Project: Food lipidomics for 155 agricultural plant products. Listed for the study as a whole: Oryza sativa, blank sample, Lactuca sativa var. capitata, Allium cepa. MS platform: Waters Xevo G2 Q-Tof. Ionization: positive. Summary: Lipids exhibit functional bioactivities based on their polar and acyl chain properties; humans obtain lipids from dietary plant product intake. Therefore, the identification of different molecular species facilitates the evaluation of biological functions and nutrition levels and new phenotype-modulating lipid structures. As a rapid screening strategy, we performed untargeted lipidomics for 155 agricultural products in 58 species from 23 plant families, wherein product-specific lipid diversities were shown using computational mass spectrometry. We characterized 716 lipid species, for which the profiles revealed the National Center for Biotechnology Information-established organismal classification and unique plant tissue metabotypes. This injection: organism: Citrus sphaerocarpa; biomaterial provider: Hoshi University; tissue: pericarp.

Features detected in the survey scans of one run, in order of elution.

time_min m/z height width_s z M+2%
12.50 207.1595 3.8e2 1 - -
12.50 301.2245 3.7e2 2 - -
12.51 188.9547 6.7e2 2 - -
12.51 155.1141 4.1e2 2 - -
12.52 151.1126 3.9e2 2 - -
12.53 149.9307 9.0e2 24 - -
12.53 155.1226 4.0e2 2 - -
12.54 111.0905 9.7e2 5 - -
12.54 171.1496 6.4e2 1 - -
12.54 170.1284 9.4e2 5 - -
12.54 207.1567 4.3e2 1 - -
12.54 183.1439 4.3e2 1 - -
12.56 279.1561 5.0e2 2 - -
12.56 427.3801 6.1e2 2 - -
12.56 128.1042 6.1e2 2 - -
12.56 392.2962 3.1e2 3 - -
12.57 188.9571 7.5e2 8 - -
12.58 151.1239 4.3e2 5 - -
12.58 169.1325 1.2e3 11 - -
12.58 151.1180 4.5e2 2 - -
12.58 171.1453 3.6e2 2 - -
12.59 392.2889 5.0e2 1 - -
12.59 118.0844 4.4e2 3 - -
12.59 199.1688 4.4e2 3 - -
12.60 114.0899 3.7e2 4 - -
12.60 391.2848 1.1e3 4 - -
12.61 125.1069 4.6e2 5 - -
12.61 137.1047 3.5e2 3 - -
12.61 690.4947 3.4e2 2 1 -
12.62 170.1228 6.9e2 2 - -
12.62 338.3407 3.2e2 1 - -
12.62 156.1406 3.1e2 2 - -
12.62 137.1082 3.0e2 4 - -
12.63 170.1331 7.2e2 2 - -
12.64 128.1058 9.0e2 1 - -
12.65 183.1491 3.9e2 5 - -
12.66 188.9585 6.4e2 2 - -
12.67 147.9349 5.5e2 3 - -
12.67 151.1216 5.3e2 2 - -
12.67 155.1200 4.0e2 3 - -
12.68 111.0928 5.1e2 3 - -
12.68 391.2810 6.6e2 2 - -
12.69 251.1799 3.8e2 2 - -
12.70 716.5293 3.7e2 1 - -
12.71 392.2782 3.8e2 2 - -
12.71 188.9550 6.9e2 9 - -
12.72 171.1456 5.1e2 2 - -
12.72 142.1212 3.2e2 3 - -
12.73 125.1068 6.0e2 1 - -
12.73 139.1241 3.6e2 3 - -
12.74 715.5106 3.2e2 3 - -
12.75 111.0916 7.6e2 2 - -
12.75 188.9580 5.8e2 3 - -
12.76 170.1284 1.3e3 8 - -
12.77 190.9575 6.8e2 5 - -
12.78 169.1335 6.4e2 4 - -
12.78 391.2857 7.4e2 2 - -
12.78 690.5055 4.4e2 7 - -
12.78 207.1580 3.2e2 4 - -
12.79 714.5096 3.8e2 2 - -
12.79 183.1490 3.9e2 2 - -
12.79 391.2738 5.3e2 3 - -
12.79 338.3359 3.2e2 3 - -
12.81 129.1040 3.5e2 2 - -
12.81 541.8772 4.2e2 2 - -
12.81 137.1049 3.7e2 2 - -
12.81 467.8020 3.4e2 2 - -
12.82 190.9555 8.0e2 3 - -
12.84 391.2809 4.1e2 1 - -
12.84 171.1494 4.8e2 8 - -
12.86 714.4870 3.8e2 5 - -
12.86 688.4772 4.3e2 1 - -
12.86 128.1078 3.6e2 4 - -
12.87 215.0147 5.1e2 4 - -
12.87 147.9306 1.2e3 12 - -
12.88 690.4935 5.5e2 2 - -
12.89 114.0921 3.2e2 1 - -
12.90 171.1607 3.9e2 2 - -
12.91 190.9550 6.3e2 3 - -
12.92 125.1062 4.4e2 2 - -
12.93 111.0902 5.0e2 2 - -
12.93 215.0148 3.8e2 3 - -
12.94 190.9582 7.8e2 10 - -
12.95 170.1327 5.8e2 3 - -
12.95 129.1017 3.5e2 2 - -
12.96 149.0214 3.2e2 2 - -
12.97 171.1352 4.9e2 2 - -
12.98 171.1439 5.3e2 2 - -
12.98 186.0368 4.3e2 3 - -
12.99 149.0197 3.3e2 1 - -
13.05 111.0904 3.5e2 2 - -
13.06 139.0465 4.3e2 2 - -
13.08 200.0613 3.8e2 5 - -
13.09 200.0589 3.2e2 2 - -
13.11 144.9795 3.4e2 2 - -
13.11 169.1285 3.1e2 1 - -
13.12 149.9315 8.8e2 10 - -
13.14 186.0438 3.6e2 5 - -
13.15 188.9587 6.9e2 3 - -
13.15 171.1412 3.1e2 3 - -
13.15 171.1478 5.3e2 5 - -
13.20 196.9994 3.6e2 2 - -
13.20 197.0046 3.2e2 6 - -
13.21 169.1306 4.1e2 1 - -
13.21 215.0158 3.2e2 4 - -
13.21 144.9828 5.9e2 5 - -
13.22 190.9573 9.3e2 3 - -
13.24 147.9327 7.9e2 4 - -
13.24 170.1279 5.9e2 5 - -
13.24 149.9357 4.3e2 3 - -
13.24 146.9819 3.6e2 3 - -
13.24 118.0846 3.3e2 2 - -
13.28 149.9277 8.1e2 2 - -
13.29 215.0181 3.5e2 3 - -
13.30 215.0244 3.2e2 5 - -
13.30 149.9325 7.6e2 5 - -
13.32 170.1307 4.0e2 4 - -
13.33 197.0008 3.2e2 3 - -
13.35 144.9841 9.1e2 6 - -
13.36 111.0906 5.3e2 2 - -
13.37 207.1679 4.9e2 2 - -
13.37 215.0134 3.4e2 5 - -
13.37 188.9616 5.4e2 4 - -
13.38 147.9323 7.3e2 9 - -
13.38 190.9547 6.0e2 1 - -
13.38 170.1336 5.4e2 3 - -
13.41 190.9595 7.4e2 11 - -
13.41 171.1500 5.8e2 6 1 -
13.41 170.1261 3.4e2 3 - -
13.42 128.1088 3.1e2 2 - -
13.45 103.9594 3.5e2 2 - -
13.48 144.9831 1.4e3 29 - -
13.49 169.1365 3.0e2 2 - -
13.49 171.1460 4.1e2 2 - -
13.49 215.0187 4.0e2 5 - -
13.49 149.9364 3.7e2 2 - -
13.51 170.1277 7.0e2 3 - -
13.54 149.9320 8.0e2 4 - -
13.54 170.1303 4.6e2 3 - -
13.55 188.9563 5.5e2 6 - -
13.58 171.1522 4.4e2 5 - -
13.58 190.9632 4.5e2 4 - -
13.59 103.9533 4.3e2 2 - -
13.59 197.0059 3.4e2 2 - -
13.59 111.0943 3.3e2 2 - -
13.60 147.9342 1.1e3 4 - -
13.60 147.9239 3.5e2 2 - -
13.62 170.1259 3.1e2 5 - -
13.62 190.9564 4.6e2 2 - -
13.63 170.1349 4.2e2 2 - -
13.64 188.9589 6.1e2 9 - -
13.65 146.9843 4.8e2 2 - -
13.67 171.1444 3.7e2 2 - -
13.69 190.9581 6.8e2 3 - -
13.69 170.1325 3.2e2 5 - -
13.70 170.1278 7.4e2 2 - -
13.72 215.0216 3.2e2 2 - -
13.74 171.1460 5.8e2 3 - -
13.75 147.9325 1.1e3 11 - -
13.75 188.9533 4.9e2 2 - -
13.75 146.9845 4.3e2 4 - -
13.77 111.0914 4.2e2 1 - -
13.78 155.9774 3.5e2 2 - -
13.78 188.9612 7.1e2 1 - -
13.81 190.9586 6.2e2 8 - -
13.86 190.9634 5.5e2 3 - -
13.86 103.9563 4.4e2 1 - -
13.88 171.1539 5.4e2 2 - -
13.90 188.9587 8.1e2 8 - -
13.92 128.1052 3.4e2 2 - -
13.94 199.1668 3.5e2 2 - -
13.96 188.9614 5.1e2 3 - -
13.97 171.1494 6.8e2 2 - -
13.99 146.9809 7.1e2 9 - -
13.99 170.1282 6.9e2 2 - -
13.99 149.9312 8.0e2 21 - -
14.00 215.0177 3.6e2 1 - -
14.01 188.9545 5.2e2 2 - -
14.03 196.9987 5.2e2 2 - -
14.04 147.9317 9.2e2 4 - -
14.04 146.9823 4.1e2 3 - -
14.08 188.9579 6.8e2 11 - -
14.09 147.9258 5.4e2 2 - -
14.10 129.1012 3.3e2 1 - -
14.12 190.9604 5.5e2 4 - -
14.14 197.0022 3.1e2 1 - -
14.15 171.1484 6.6e2 4 - -
14.16 170.1328 3.2e2 2 - -
14.17 149.9341 1.2e3 2 - -
14.18 146.9821 3.9e2 2 - -
14.18 146.9790 6.1e2 5 - -
14.21 190.9569 7.4e2 13 - -
14.21 170.1253 6.6e2 1 - -
14.22 144.9838 7.5e2 8 - -
14.22 147.9300 6.7e2 2 - -
14.23 128.1068 3.7e2 1 - -
14.24 171.1439 5.5e2 2 - -
14.24 215.0133 6.1e2 2 - -
14.24 170.1338 3.9e2 3 - -
14.28 144.9810 6.2e2 2 - -
14.28 114.0937 3.4e2 1 - -
14.30 111.0941 3.3e2 2 - -
14.32 144.9842 8.7e2 5 - -
14.33 217.1076 3.4e2 2 - -
14.34 207.1622 3.3e2 1 - -
14.36 199.1721 3.6e2 1 - -
14.46 129.1031 4.4e2 1 - -
14.46 149.9297 4.3e2 2 - -
14.46 147.9323 1.1e3 5 - -
